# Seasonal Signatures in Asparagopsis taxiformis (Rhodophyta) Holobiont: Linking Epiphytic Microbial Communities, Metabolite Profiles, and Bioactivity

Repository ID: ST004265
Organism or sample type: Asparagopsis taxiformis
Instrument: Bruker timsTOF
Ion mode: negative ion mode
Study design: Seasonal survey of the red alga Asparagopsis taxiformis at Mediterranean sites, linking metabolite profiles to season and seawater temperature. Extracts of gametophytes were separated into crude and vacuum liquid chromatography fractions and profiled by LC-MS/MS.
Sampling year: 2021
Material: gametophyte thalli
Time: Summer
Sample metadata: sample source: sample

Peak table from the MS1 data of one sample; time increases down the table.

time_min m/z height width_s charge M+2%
6.92 660.6549 9.8e3 10 - -
6.92 724.4492 8.6e3 6 - -
6.92 726.4475 7.8e3 6 - -
6.92 596.6522 7.6e3 8 - -
6.95 546.8584 9.9e3 6 - -
6.95 548.8563 9.4e3 6 - -
6.97 540.5794 4.2e4 6 - -
6.97 538.5812 4.2e4 6 - -
6.97 542.5771 2.2e4 6 - -
6.97 536.5835 2.0e4 6 - -
6.97 300.8363 1.8e4 6 - -
6.97 426.7646 1.7e4 9 1 94
6.97 240.7516 1.5e4 9 - -
6.97 238.7535 1.3e4 9 - -
6.97 470.7095 1.2e4 9 - -
6.97 416.8803 1.0e4 8 - -
6.97 309.1741 9.7e3 6 - -
6.97 538.7356 9.7e3 8 - -
6.97 298.8385 9.4e3 6 - -
6.97 468.7115 9.3e3 9 - -
6.97 302.8342 9.2e3 6 - -
6.97 456.8112 9.1e3 8 - -
6.97 620.6605 8.9e3 13 - -
6.97 458.8096 8.9e3 8 - -
6.97 472.7074 8.5e3 9 - -
7.01 542.7307 2.3e4 7 1 59
7.01 540.7335 1.8e4 9 1 -
7.01 622.6582 1.1e4 7 1 95
7.03 424.6673 9.1e3 7 - -
7.03 330.7435 7.8e3 11 - -
7.05 342.9375 2.4e4 14 1 51
7.05 340.9395 1.4e4 13 1 -
7.11 199.1705 9.9e4 6 1 -
7.13 442.7962 1.1e4 9 - -
7.13 228.8133 8.8e3 60 - -
7.13 230.8112 7.9e3 64 - -
7.16 467.1067 2.3e4 8 1 -
7.16 325.1846 1.6e4 10 1 -
7.16 444.7944 1.2e4 10 3 -
7.16 317.0222 8.6e3 85 - -
